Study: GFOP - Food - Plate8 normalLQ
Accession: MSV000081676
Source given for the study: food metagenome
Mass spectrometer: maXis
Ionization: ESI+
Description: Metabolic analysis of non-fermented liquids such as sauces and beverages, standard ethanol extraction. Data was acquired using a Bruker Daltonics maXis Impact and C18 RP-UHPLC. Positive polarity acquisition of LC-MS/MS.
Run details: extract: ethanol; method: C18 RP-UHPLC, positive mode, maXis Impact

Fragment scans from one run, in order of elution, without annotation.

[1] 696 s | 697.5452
697.545 (999), 327.224 (18), 133.095 (15), 177.124 (10), 257.265 (8), 89.066 (8), 271.225 (7), 694.662 (6), 289.179 (6)

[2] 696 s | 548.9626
505.370 (999), 195.135 (664), 89.066 (626), 343.342 (571), 285.300 (391), 506.374 (366), 131.115 (347), 546.414 (338), 447.320 (302), 196.139 (254)

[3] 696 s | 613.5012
285.300 (999), 89.066 (759), 453.388 (529), 131.115 (501), 315.311 (330), 529.443 (297), 85.108 (280), 177.121 (271), 255.175 (265), 257.264 (256)

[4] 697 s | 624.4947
624.495 (999), 622.074 (74), 540.044 (8), 621.465 (8)

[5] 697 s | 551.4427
551.442 (999), 550.669 (28), 551.674 (7)

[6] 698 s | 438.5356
438.536 (999), 214.269 (24), 270.335 (23), 242.302 (22)

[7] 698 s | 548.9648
195.137 (999), 89.067 (931), 343.342 (800), 285.301 (741), 505.374 (716), 133.096 (613), 546.421 (580), 177.125 (368), 481.417 (368), 447.320 (343)

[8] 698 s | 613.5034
89.067 (999), 285.302 (882), 453.388 (788), 177.125 (595), 257.266 (554), 85.107 (483), 131.115 (415), 117.099 (410), 511.433 (403), 611.568 (403)

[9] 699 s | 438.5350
438.535 (999), 214.268 (31), 242.302 (27), 270.335 (24), 271.338 (6)

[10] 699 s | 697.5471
697.547 (999), 271.226 (11), 133.095 (11), 327.225 (10), 177.124 (7), 289.184 (7), 89.066 (6)

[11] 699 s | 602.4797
602.479 (999), 601.508 (49)

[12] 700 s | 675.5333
675.532 (999), 673.572 (61), 249.213 (5)

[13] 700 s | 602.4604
602.460 (999), 601.489 (41)

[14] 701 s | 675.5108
675.511 (999), 673.548 (48)

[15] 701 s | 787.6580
787.658 (999)

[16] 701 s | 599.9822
329.319 (999), 197.235 (644), 597.528 (521), 563.401 (519), 89.063 (420), 117.095 (405), 241.264 (370), 133.091 (312), 447.308 (302), 85.105 (255)

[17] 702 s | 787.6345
787.635 (999)

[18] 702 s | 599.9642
329.307 (999), 563.380 (936), 241.253 (438), 89.062 (421), 197.229 (419), 285.282 (395), 85.104 (360), 597.510 (355), 389.254 (354), 175.137 (275)

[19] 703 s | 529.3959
529.397 (999), 527.433 (167), 505.338 (7), 155.181 (6)

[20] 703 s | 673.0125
602.441 (999), 602.942 (860), 671.196 (804), 249.197 (744), 669.483 (674), 329.308 (629), 671.456 (623), 117.093 (508), 670.952 (488), 89.062 (480)

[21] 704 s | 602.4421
602.442 (999), 601.472 (19)

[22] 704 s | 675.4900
675.490 (999), 673.529 (20)

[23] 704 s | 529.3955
529.397 (999), 527.433 (145)

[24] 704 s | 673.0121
602.439 (999), 602.945 (878), 671.456 (832), 249.198 (653), 671.201 (645), 670.949 (546), 329.311 (536), 133.085 (463), 669.488 (410), 85.103 (362)

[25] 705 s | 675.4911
675.490 (999), 673.530 (22)

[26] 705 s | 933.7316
933.731 (999)

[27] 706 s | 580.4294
580.429 (999), 578.667 (13), 563.380 (8)

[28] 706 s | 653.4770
653.477 (999), 283.177 (15), 133.088 (14), 89.060 (11), 177.114 (10), 285.282 (7)

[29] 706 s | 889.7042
889.704 (999), 887.604 (6)

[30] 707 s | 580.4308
580.430 (999), 563.383 (7), 578.668 (6), 89.061 (6)

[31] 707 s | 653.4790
653.478 (999), 285.282 (8), 133.088 (6)

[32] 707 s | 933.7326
933.732 (999)

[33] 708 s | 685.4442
685.444 (999), 682.497 (20), 653.477 (15), 683.002 (12), 653.980 (10), 683.551 (9), 682.207 (6), 683.498 (6)

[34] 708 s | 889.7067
889.706 (999), 887.275 (10), 886.936 (9), 887.613 (9), 887.942 (6)

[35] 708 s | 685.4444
685.444 (999), 682.494 (9), 653.477 (8), 683.550 (7), 653.978 (7), 683.003 (6), 683.504 (5)

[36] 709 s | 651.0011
649.186 (999), 647.478 (992), 285.281 (978), 649.433 (664), 89.062 (594), 177.114 (592), 621.423 (537), 648.461 (479), 648.938 (467), 131.110 (402)

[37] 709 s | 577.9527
563.386 (999), 89.061 (704), 285.279 (557), 575.418 (466), 447.296 (376), 343.328 (374), 574.451 (374), 313.317 (345), 481.392 (340), 331.213 (282)

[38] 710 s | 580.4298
580.431 (999), 563.383 (5)

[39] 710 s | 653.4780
653.478 (999), 285.282 (6)

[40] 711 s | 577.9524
563.383 (999), 285.282 (803), 343.326 (666), 89.061 (587), 575.440 (411), 574.441 (382), 505.338 (353), 313.312 (310), 177.113 (245), 564.387 (242)

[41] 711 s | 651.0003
285.283 (999), 649.183 (812), 649.439 (675), 621.426 (581), 647.477 (509), 177.113 (480), 89.062 (474), 648.934 (464), 580.430 (332), 648.450 (326)

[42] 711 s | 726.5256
726.526 (999), 685.443 (285), 686.447 (133), 687.449 (30), 271.210 (10), 723.580 (8), 257.247 (6), 701.815 (6), 289.167 (6)

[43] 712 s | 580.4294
580.430 (999), 579.500 (6)

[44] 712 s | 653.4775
653.477 (999)

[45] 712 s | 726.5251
726.526 (999), 685.443 (63), 686.446 (32), 271.210 (13), 723.575 (6), 289.167 (6), 687.450 (6)

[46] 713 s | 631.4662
631.465 (999), 629.505 (30), 602.442 (7), 324.329 (7), 602.946 (7), 329.309 (6)

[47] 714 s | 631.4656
631.465 (999), 629.505 (21)

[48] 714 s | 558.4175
558.417 (999), 555.398 (5)

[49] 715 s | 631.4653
631.465 (999), 629.503 (9)

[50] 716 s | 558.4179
558.417 (999), 195.125 (13), 133.087 (9)

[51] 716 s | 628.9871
329.310 (999), 621.428 (860), 626.929 (747), 627.172 (739), 627.427 (711), 625.464 (509), 241.255 (458), 622.432 (448), 625.958 (393), 197.228 (376)

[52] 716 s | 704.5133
704.514 (999), 701.820 (116), 701.485 (96), 701.587 (81), 702.154 (78), 702.489 (36), 184.172 (27), 700.586 (22), 702.581 (18), 133.088 (16)

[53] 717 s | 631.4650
631.465 (999), 629.504 (8), 621.426 (5)

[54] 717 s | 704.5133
704.513 (999), 701.484 (86), 701.819 (81), 701.586 (57), 702.153 (55), 702.489 (33), 700.586 (23), 184.172 (21), 702.588 (16), 327.205 (16)

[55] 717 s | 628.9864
329.308 (999), 621.425 (803), 626.923 (533), 627.176 (526), 627.423 (503), 197.229 (485), 241.256 (394), 563.381 (366), 285.281 (357), 85.103 (332)

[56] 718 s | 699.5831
699.583 (999), 697.504 (159), 698.008 (127), 696.717 (85), 696.970 (66), 696.470 (55), 697.216 (40), 631.466 (38), 631.966 (32), 184.173 (21)

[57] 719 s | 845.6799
845.679 (999), 843.245 (35), 843.584 (33), 842.910 (26), 843.912 (16), 844.099 (11)

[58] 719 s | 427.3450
427.344 (999), 424.490 (115), 425.497 (69), 387.237 (17), 425.363 (15), 425.293 (9), 256.302 (9)

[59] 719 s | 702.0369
699.582 (999), 631.463 (70), 631.965 (58), 184.170 (56), 698.508 (40), 249.197 (29), 632.463 (27), 329.310 (23)

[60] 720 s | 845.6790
845.679 (999), 843.585 (26), 843.242 (24), 842.910 (21), 843.911 (11), 844.103 (8)

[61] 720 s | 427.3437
427.344 (999), 424.494 (117), 425.494 (39), 387.242 (14), 425.366 (11), 242.288 (9), 214.253 (8), 425.298 (8)

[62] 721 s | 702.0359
699.584 (999), 631.467 (215), 184.171 (150), 631.967 (109), 698.508 (88), 249.198 (87), 329.311 (81), 685.961 (64), 301.279 (64), 89.061 (62)

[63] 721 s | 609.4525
609.452 (999), 607.504 (8)

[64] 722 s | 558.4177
558.418 (999), 557.446 (148)

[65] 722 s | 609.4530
609.452 (999), 89.062 (6), 607.498 (5)

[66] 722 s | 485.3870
485.387 (999), 483.407 (12), 482.571 (6)

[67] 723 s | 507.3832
507.382 (999), 505.341 (46), 135.004 (29), 297.237 (21)

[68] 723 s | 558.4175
558.418 (999), 557.446 (119)

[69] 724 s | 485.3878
485.387 (999), 483.403 (16), 482.567 (13)

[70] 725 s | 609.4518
609.452 (999)

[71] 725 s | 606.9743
604.427 (999), 603.460 (920), 343.323 (831), 89.063 (720), 605.414 (607), 285.281 (487), 563.386 (397), 177.116 (395), 604.495 (394), 131.108 (381)

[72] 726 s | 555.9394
552.641 (999), 553.890 (952), 553.388 (896), 554.384 (545), 357.341 (341), 299.301 (310), 552.900 (296), 553.651 (254), 103.076 (167)

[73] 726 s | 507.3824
507.381 (999), 505.343 (59), 135.003 (23), 203.055 (17)

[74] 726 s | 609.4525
609.452 (999), 609.317 (6)

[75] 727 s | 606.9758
604.426 (999), 343.325 (856), 89.062 (845), 605.414 (842), 285.285 (726), 603.469 (571), 604.916 (538), 131.108 (492), 563.385 (441), 605.161 (376)

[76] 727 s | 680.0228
676.508 (999), 285.283 (734), 609.453 (712), 609.956 (614), 677.478 (541), 677.614 (471), 89.062 (271), 678.457 (241), 177.111 (206), 676.989 (198)

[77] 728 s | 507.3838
507.382 (999), 505.339 (59)

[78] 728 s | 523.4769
523.477 (999), 270.321 (5)

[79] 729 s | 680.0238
676.511 (999), 609.451 (781), 677.617 (633), 677.514 (563), 609.952 (528), 285.283 (448), 89.062 (346), 85.104 (257), 621.429 (253), 678.489 (235)

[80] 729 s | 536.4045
536.404 (999), 282.281 (22), 533.382 (11)

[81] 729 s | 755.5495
755.549 (999), 735.510 (16), 735.841 (12), 133.088 (9), 271.211 (9), 753.935 (7), 609.452 (7), 753.430 (7), 285.282 (7), 257.252 (6)

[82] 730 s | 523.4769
523.476 (999), 270.319 (7)

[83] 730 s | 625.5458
625.546 (999), 622.037 (126), 623.039 (34), 540.014 (17), 623.437 (17), 623.772 (13), 558.021 (8), 477.999 (7), 624.041 (7)

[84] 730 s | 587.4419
587.442 (999), 585.478 (77), 563.380 (6)

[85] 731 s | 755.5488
755.549 (999), 271.212 (13), 753.437 (12), 735.505 (11), 735.839 (10), 753.930 (8), 289.163 (7), 736.182 (7), 89.060 (6), 169.197 (6)

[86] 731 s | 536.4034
536.405 (999), 282.285 (51), 533.390 (34), 135.004 (26), 203.057 (23), 318.799 (23)

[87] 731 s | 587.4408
587.442 (999), 585.477 (53), 563.391 (7)

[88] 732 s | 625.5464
625.546 (999), 622.036 (128), 623.039 (45), 540.014 (16), 623.434 (15), 623.769 (11), 558.023 (10), 624.043 (7), 477.994 (6)

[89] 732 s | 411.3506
411.351 (999), 214.256 (42), 242.285 (25), 243.288 (24)

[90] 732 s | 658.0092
654.479 (999), 654.983 (809), 656.457 (759), 329.310 (607), 655.443 (591), 587.439 (553), 285.284 (485), 241.257 (480), 621.435 (446), 330.312 (401)

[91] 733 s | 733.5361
733.537 (999), 731.574 (110), 732.008 (15), 731.431 (12), 731.909 (12), 731.752 (10), 249.199 (9), 117.093 (8), 696.965 (8), 729.983 (6)

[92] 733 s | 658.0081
654.482 (999), 329.308 (798), 133.088 (637), 654.985 (559), 655.452 (542), 241.256 (491), 89.063 (489), 621.427 (427), 117.093 (414), 197.230 (358)

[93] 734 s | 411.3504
411.350 (999), 242.286 (71), 214.256 (51)

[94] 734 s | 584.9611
582.407 (999), 581.930 (566), 581.431 (418), 583.402 (417), 582.526 (379), 581.523 (374), 582.913 (344), 357.342 (257), 563.385 (240), 389.261 (181)

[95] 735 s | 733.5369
733.537 (999), 731.575 (89), 249.200 (7), 117.093 (7), 731.424 (7), 730.588 (6), 731.924 (6), 731.472 (6), 730.534 (6), 329.311 (5)

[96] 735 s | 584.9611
581.524 (999), 582.414 (841), 582.523 (802), 583.408 (758), 581.931 (633), 582.916 (590), 581.432 (476), 563.385 (427), 357.340 (362), 89.062 (248)

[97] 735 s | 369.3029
369.302 (999), 368.428 (158), 369.435 (48), 369.247 (35)

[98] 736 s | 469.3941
469.393 (999), 466.535 (44), 467.548 (18)

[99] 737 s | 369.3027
369.304 (999), 135.005 (40)

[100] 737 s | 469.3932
469.392 (999), 466.542 (75), 467.544 (24)
